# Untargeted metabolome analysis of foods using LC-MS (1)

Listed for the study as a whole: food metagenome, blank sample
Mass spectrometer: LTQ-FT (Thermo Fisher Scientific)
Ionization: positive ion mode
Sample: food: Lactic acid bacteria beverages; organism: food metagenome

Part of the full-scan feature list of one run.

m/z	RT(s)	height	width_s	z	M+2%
454.283	4662	4.0e3	29	-	-
460.342	4662	3.7e3	35	-	-
365.106	4662	2.9e3	38	-	-
364.269	4665	3.5e4	447	-	-
455.130	4665	4.2e3	15	-	-
518.834	4665	4.1e3	48	-	-
461.194	4665	3.7e3	49	-	-
344.243	4665	2.9e3	114	-	-
656.400	4667	3.4e4	27	1	-
747.083	4667	6.7e3	34	-	-
395.223	4667	3.5e3	40	-	-
639.371	4670	6.4e3	16	-	-
959.665	4672	5.9e3	69	-	-
436.273	4672	5.4e3	27	-	-
367.191	4672	2.9e3	23	-	-
373.240	4675	1.7e4	913	-	-
325.212	4678	4.0e3	82	-	-
374.289	4678	3.6e3	280	-	-
612.374	4681	2.2e4	25	1	-
346.258	4681	2.2e4	778	-	-
362.216	4681	3.8e3	45	-	-
374.238	4681	3.4e3	78	-	-
330.263	4685	3.2e3	21	-	-
378.284	4688	1.4e4	356	-	-
1120.597	4688	6.1e3	23	-	-
397.222	4688	4.7e3	23	-	-
518.457	4688	4.3e3	25	-	-
362.254	4688	4.1e3	98	-	-
595.344	4688	3.6e3	17	-	-
404.321	4688	3.5e3	23	-	-
311.221	4690	1.6e4	783	-	-
677.021	4690	5.8e3	22	-	-
788.467	4690	3.2e3	17	-	-
568.347	4693	1.2e4	29	-	-
404.282	4693	4.2e3	56	-	-
613.690	4695	5.1e3	56	-	-
610.559	4695	4.1e3	20	-	-
414.358	4697	6.3e3	20	-	-
414.233	4699	4.5e3	20	-	-
466.263	4702	3.3e3	17	-	-
750.202	4705	7.7e3	43	-	-
517.714	4705	7.1e3	173	-	-
454.243	4705	3.7e3	50	-	-
312.225	4705	3.3e3	68	-	-
298.246	4705	3.3e3	34	-	-
1124.102	4707	6.1e3	35	-	-
452.250	4707	4.7e3	22	-	-
404.318	4710	3.1e3	45	-	-
454.280	4714	4.0e3	22	-	-
207.159	4714	3.1e3	38	-	-
561.192	4717	7.6e3	109	-	-
328.248	4717	4.6e3	72	-	-
305.213	4717	3.4e3	19	-	-
964.820	4719	9.9e3	212	-	-
1120.621	4719	6.2e3	12	-	-
409.279	4722	6.4e3	212	-	-
675.747	4722	3.9e3	22	-	-
346.222	4722	3.5e3	23	-	-
962.239	4724	8.6e3	210	-	-
271.190	4726	4.2e3	80	-	-
325.195	4726	3.1e3	21	-	-
325.256	4728	3.1e3	70	-	-
700.416	4730	4.5e3	23	-	-
315.252	4733	4.5e3	45	-	-
656.398	4733	4.3e3	75	-	-
344.242	4733	3.1e3	51	-	-
463.233	4733	3.1e3	29	-	-
563.832	4736	6.5e3	384	-	-
361.277	4736	5.3e3	112	-	-
454.244	4736	4.7e3	46	-	-
396.259	4736	3.4e3	24	-	-
677.018	4739	4.9e3	166	-	-
562.070	4742	4.5e3	17	-	-
560.749	4745	3.4e3	21	-	-
452.249	4745	3.1e3	47	-	-
614.735	4748	7.0e3	18	-	-
337.231	4748	3.4e3	17	-	-
298.244	4750	4.7e3	28	-	-
520.711	4750	4.0e3	66	-	-
673.216	4752	6.6e3	24	-	-
748.637	4752	5.3e3	61	-	-
392.319	4752	5.1e3	95	-	-
343.211	4752	3.6e3	55	-	-
304.247	4752	3.0e3	58	-	-
744.455	4755	4.4e3	100	-	-
460.359	4755	3.8e3	22	-	-
344.267	4757	9.9e3	160	-	-
327.217	4757	4.1e3	46	-	-
375.259	4757	3.4e3	68	-	-
613.802	4759	8.9e3	33	-	-
962.241	4767	8.5e3	24	-	-
372.348	4767	4.5e3	22	-	-
454.282	4767	4.4e3	46	-	-
257.211	4767	4.2e3	39	-	-
330.264	4767	4.1e3	103	-	-
612.644	4770	6.6e3	129	-	-
1124.119	4770	5.8e3	56	-	-
343.266	4774	4.7e4	262	-	-
750.200	4774	6.8e3	53	-	-
378.212	4774	5.9e3	27	-	-
560.759	4774	4.5e3	66	-	-
287.047	4774	4.4e3	20	-	-
383.259	4777	7.9e3	167	-	-
747.087	4777	7.0e3	16	-	-
841.116	4780	3.7e3	27	-	-
373.128	4783	7.4e4	23	1	-
675.750	4783	4.2e3	39	-	-
1122.348	4785	4.1e3	17	-	-
392.227	4785	3.8e3	75	-	-
520.333	4787	3.9e3	41	-	-
461.199	4787	3.5e3	127	-	-
283.227	4787	2.9e3	31	-	-
959.672	4790	7.6e3	104	-	-
967.415	4790	6.6e3	86	-	-
748.642	4790	5.6e3	43	-	-
454.251	4790	3.6e3	35	-	-
391.249	4794	3.3e3	90	-	-
967.404	4798	5.3e3	36	-	-
395.225	4798	3.2e3	42	-	-
271.208	4802	9.0e3	60	-	-
614.736	4802	6.6e3	14	-	-
560.321	4802	5.8e3	135	-	-
348.271	4810	3.1e3	19	-	-
423.296	4813	3.0e3	29	-	-
610.567	4815	4.1e3	23	-	-
304.247	4815	3.0e3	69	-	-
561.194	4817	7.3e3	143	-	-
562.069	4817	4.7e3	33	-	-
700.414	4817	3.6e3	28	-	-
1124.110	4820	6.1e3	50	-	-
375.257	4826	3.6e3	167	-	-
360.251	4826	3.0e3	56	-	-
207.159	4828	3.1e3	26	-	-
962.241	4831	8.6e3	13	-	-
843.095	4831	8.0e3	23	-	-
517.715	4831	7.9e3	113	-	-
519.209	4831	4.8e3	36	-	-
461.197	4831	4.4e3	26	-	-
404.281	4833	3.6e3	44	-	-
613.790	4836	9.4e3	29	-	-
747.087	4836	5.7e3	33	-	-
436.272	4836	4.2e3	45	-	-
395.220	4836	3.1e3	29	-	-
444.297	4839	4.5e3	20	-	-
520.715	4839	3.8e3	12	-	-
304.248	4843	3.2e3	35	-	-
329.287	4843	3.2e3	99	-	-
295.226	4846	6.3e3	554	-	-
472.254	4846	4.0e3	23	-	-
398.220	4848	3.1e3	19	-	-
789.502	4848	3.1e3	29	-	-
390.266	4852	6.2e3	29	-	-
750.201	4858	7.3e3	78	-	-
344.242	4858	3.0e3	37	-	-
454.242	4860	4.1e3	96	-	-
700.427	4863	4.1e3	43	-	-
748.638	4871	5.3e3	93	-	-
327.216	4873	3.8e3	44	-	-
843.092	4876	8.1e3	40	-	-
483.071	4876	3.9e3	22	-	-
358.367	4879	8.8e3	33	-	-
472.259	4882	4.8e3	54	-	-
441.269	4882	3.1e3	58	-	-
480.491	4885	4.2e3	18	-	-
298.246	4891	3.4e3	53	-	-
673.218	4894	6.7e3	75	-	-
562.950	4896	8.3e3	291	-	-
314.341	4896	3.6e3	16	-	-
959.673	4899	6.8e3	171	-	-
383.260	4899	3.9e3	70	-	-
325.257	4899	3.3e3	23	-	-
472.254	4901	4.1e3	41	-	-
846.070	4901	3.8e3	21	-	-
520.714	4904	4.3e3	64	-	-
518.834	4904	3.0e3	32	-	-
656.395	4904	3.0e3	22	-	-
360.149	4906	4.0e3	65	-	-
365.270	4906	3.2e3	28	-	-
612.643	4910	5.9e3	86	-	-
517.716	4913	7.7e3	59	-	-
519.210	4913	4.8e3	52	-	-
520.463	4913	4.2e3	32	-	-
1127.629	4917	6.1e3	25	-	-
614.740	4917	6.0e3	19	-	-
1124.109	4917	5.1e3	31	-	-
444.298	4917	4.8e3	53	-	-
454.282	4919	3.6e3	121	-	-
374.363	4921	2.4e4	29	1	-
472.258	4921	5.4e3	72	-	-
967.411	4921	5.0e3	61	-	-
227.201	4921	4.9e3	32	-	-
312.225	4924	4.3e3	88	-	-
436.275	4924	3.5e3	32	-	-
376.233	4924	2.9e3	27	-	-
747.085	4929	4.9e3	37	-	-
293.210	4929	4.8e3	98	-	-
278.247	4932	5.6e3	25	-	-
454.244	4935	3.3e3	27	-	-
962.237	4939	7.4e3	117	-	-
318.262	4939	4.2e3	12	-	-
479.849	4939	3.0e3	27	-	-
365.275	4941	3.7e3	23	-	-
325.255	4944	3.3e3	44	-	-
387.219	4949	4.3e3	119	-	-
750.201	4951	7.2e3	68	-	-
614.737	4951	6.3e3	31	-	-
329.232	4951	6.2e3	290	-	-
747.086	4953	5.0e3	21	-	-
315.252	4956	3.4e3	118	-	-
400.254	4956	3.2e3	37	-	-
463.231	4956	3.2e3	49	-	-
361.278	4959	5.2e3	208	-	-
269.211	4962	6.6e3	161	-	-
461.195	4962	4.8e3	35	-	-
560.753	4962	3.6e3	56	-	-
344.242	4962	2.9e3	44	-	-
369.222	4966	4.5e3	55	-	-
841.125	4972	3.8e3	16	-	-
1127.623	4974	5.5e3	48	-	-
195.101	4974	3.7e3	29	-	-
483.069	4977	3.8e3	68	-	-
374.239	4977	3.4e3	51	-	-
459.281	4977	3.2e3	29	-	-
389.123	4977	3.1e3	25	-	-
312.224	4977	3.1e3	21	-	-
397.217	4979	1.0e4	76	-	-
967.414	4982	5.6e3	63	-	-
404.318	4982	4.2e3	45	-	-
673.223	4985	5.7e3	21	-	-
360.149	4985	3.4e3	65	-	-
479.206	4985	3.2e3	34	-	-
376.287	4988	4.7e4	116	-	-
378.212	4988	6.2e3	31	-	-
747.088	4988	4.7e3	29	-	-
371.224	4988	3.0e3	44	-	-
341.250	4991	6.9e4	274	1	-
390.303	4991	2.2e4	132	-	-
381.243	4991	1.6e4	244	1	-
612.645	4991	5.7e3	68	-	-
454.245	4991	4.1e3	21	-	-
376.233	4991	3.1e3	69	-	-
1124.110	4995	4.9e3	42	-	-
520.714	4995	4.8e3	40	-	-
377.290	4998	1.0e4	103	-	-
472.253	4998	4.2e3	16	-	-
317.267	4998	3.3e3	19	-	-
561.193	5001	6.6e3	181	-	-
964.826	5004	7.6e3	28	-	-
454.283	5004	4.6e3	55	-	-
392.227	5004	3.4e3	57	-	-
480.489	5006	3.6e3	21	-	-
846.060	5009	4.2e3	15	-	-
351.213	5009	3.9e3	83	-	-
748.638	5011	4.8e3	35	-	-
560.755	5011	3.5e3	28	-	-
540.425	5019	1.2e4	25	-	-
964.819	5019	8.6e3	128	-	-
747.092	5019	4.7e3	31	-	-
360.238	5019	4.1e3	73	-	-
350.289	5023	4.0e3	95	-	-
362.217	5023	2.9e3	18	-	-
369.221	5029	3.2e3	58	-	-
843.091	5032	6.4e3	23	-	-
374.289	5032	3.1e3	33	-	-
430.389	5034	7.8e3	26	-	-
560.320	5034	5.7e3	206	-	-
423.293	5037	2.9e3	51	-	-
454.249	5045	4.9e3	59	-	-
257.210	5045	3.2e3	90	-	-
675.746	5048	4.2e3	30	-	-
520.331	5048	3.0e3	23	-	-
520.710	5051	3.6e3	20	-	-
517.715	5055	8.8e3	384	-	-
519.209	5055	5.1e3	99	-	-
806.421	5055	4.9e3	32	-	-
483.069	5055	3.9e3	31	-	-
415.228	5057	1.1e4	181	-	-
490.270	5057	3.5e3	29	-	-
313.237	5059	6.9e3	730	-	-
1120.600	5068	5.3e3	26	-	-
463.235	5068	3.4e3	26	-	-
560.759	5068	3.3e3	39	-	-
673.217	5071	6.2e3	63	-	-
454.278	5071	4.7e3	26	-	-
399.253	5074	1.4e4	345	1	-
747.084	5074	5.0e3	23	-	-
700.439	5074	2.9e3	16	-	-
285.224	5077	1.1e4	57	1	-
560.320	5080	5.6e3	151	-	-
518.337	5083	3.0e3	16	-	-
323.240	5088	1.0e4	86	-	-
563.830	5088	5.4e3	162	-	-
280.263	5088	5.1e3	20	-	-
562.072	5088	4.3e3	14	-	-
419.132	5088	4.2e3	14	-	-
315.253	5091	2.9e3	110	-	-
959.669	5094	5.6e3	23	-	-
279.158	5097	4.5e3	27	-	-
517.342	5097	3.8e3	44	-	-
423.294	5097	3.4e3	47	-	-
394.298	5100	3.8e4	261	-	-
962.240	5100	8.2e3	150	-	-
362.254	5102	3.1e3	218	-	-
748.637	5104	5.7e3	43	-	-
271.208	5104	3.9e3	60	-	-
560.758	5104	3.7e3	17	-	-
520.712	5107	4.3e3	66	-	-
408.314	5112	8.4e3	177	-	-
360.254	5112	3.2e3	32	-	-
333.282	5112	3.0e3	26	-	-
395.300	5114	8.8e3	180	-	-
959.668	5114	5.8e3	20	-	-
461.195	5114	4.5e3	158	-	-
365.105	5114	3.3e3	55	-	-
967.421	5117	5.8e3	48	-	-
416.230	5117	3.6e3	27	-	-
653.527	5117	3.4e3	27	-	-
287.221	5117	3.4e3	97	-	-
404.319	5120	2.9e3	32	-	-
750.200	5124	6.3e3	57	-	-
445.223	5124	6.2e3	489	-	-
400.378	5129	3.5e3	21	-	-
613.685	5129	3.4e3	10	-	-
613.797	5132	7.9e3	15	-	-
748.636	5139	4.8e3	56	-	-
436.273	5142	3.8e3	26	-	-
562.068	5144	8.2e3	28	-	-
519.210	5144	7.9e3	406	-	-
1124.102	5144	5.5e3	21	-	-
518.461	5144	5.0e3	120	-	-
839.160	5144	4.0e3	27	-	-
392.281	5147	9.2e3	1102	-	-
1120.602	5147	5.5e3	141	-	-
967.404	5147	5.4e3	41	-	-
959.677	5151	4.3e3	15	-	-
279.232	5154	5.9e4	25	1	-
320.256	5154	3.9e3	19	-	-
747.080	5157	5.3e3	31	-	-
959.683	5165	5.3e3	44	-	-
653.530	5167	3.1e3	28	-	-
964.815	5170	7.7e3	14	-	-
397.220	5170	3.1e3	41	-	-
325.212	5176	4.2e3	569	-	-
673.218	5176	4.0e3	14	-	-
360.237	5176	2.9e3	73	-	-
333.265	5182	4.2e3	56	-	-
750.200	5185	6.1e3	59	-	-
967.413	5185	6.0e3	82	-	-
454.281	5185	5.7e3	63	-	-
675.745	5185	4.6e3	35	-	-
461.192	5185	4.1e3	59	-	-
423.295	5185	3.3e3	94	-	-
397.218	5185	3.0e3	72	-	-
459.281	5187	3.4e3	62	-	-
436.308	5187	3.2e3	34	-	-
369.226	5190	3.0e3	22	-	-
561.194	5193	5.3e3	115	-	-
299.258	5193	3.6e3	79	-	-
330.263	5195	3.4e3	101	-	-
463.233	5198	4.0e3	73	-	-
406.299	5198	3.2e3	81	-	-
700.431	5198	3.0e3	15	-	-
299.239	5210	4.6e3	23	-	-
273.242	5213	1.7e4	28	1	-
296.257	5213	6.0e3	23	-	-
747.082	5213	5.2e3	104	-	-
293.211	5213	3.1e3	374	-	-
255.232	5216	2.5e4	28	1	-
280.263	5216	8.8e3	40	-	-
291.253	5218	4.4e3	46	-	-
490.270	5218	3.6e3	25	-	-
266.232	5218	3.2e3	104	-	-
610.557	5221	4.2e3	51	-	-
560.319	5226	3.9e3	15	-	-
615.791	5226	3.0e3	34	-	-
516.971	5229	5.8e3	185	-	-
1124.108	5229	5.8e3	40	-	-
613.690	5229	4.1e3	122	-	-
308.279	5231	4.2e3	69	-	-
241.227	5238	4.0e3	29	-	-
333.280	5238	3.5e3	41	-	-
315.253	5244	4.5e3	20	-	-
920.722	5244	3.5e3	23	-	-
846.075	5244	3.4e3	23	-	-
200.201	5246	6.8e3	29	-	-
463.232	5246	4.3e3	203	-	-
1122.344	5246	3.5e3	14	-	-
374.290	5246	3.0e3	27	-	-
481.132	5249	3.6e3	32	-	-
847.057	5249	3.4e3	29	-	-
804.475	5251	3.6e3	30	-	-
613.819	5255	8.2e3	29	-	-
399.121	5255	3.2e3	28	-	-
675.543	5258	3.3e3	20	-	-
959.676	5261	5.5e3	93	-	-
502.216	5261	3.0e3	18	-	-
518.461	5269	3.9e3	50	-	-
563.833	5274	4.4e3	71	-	-
653.532	5274	3.9e3	37	-	-
613.799	5277	7.8e3	33	-	-
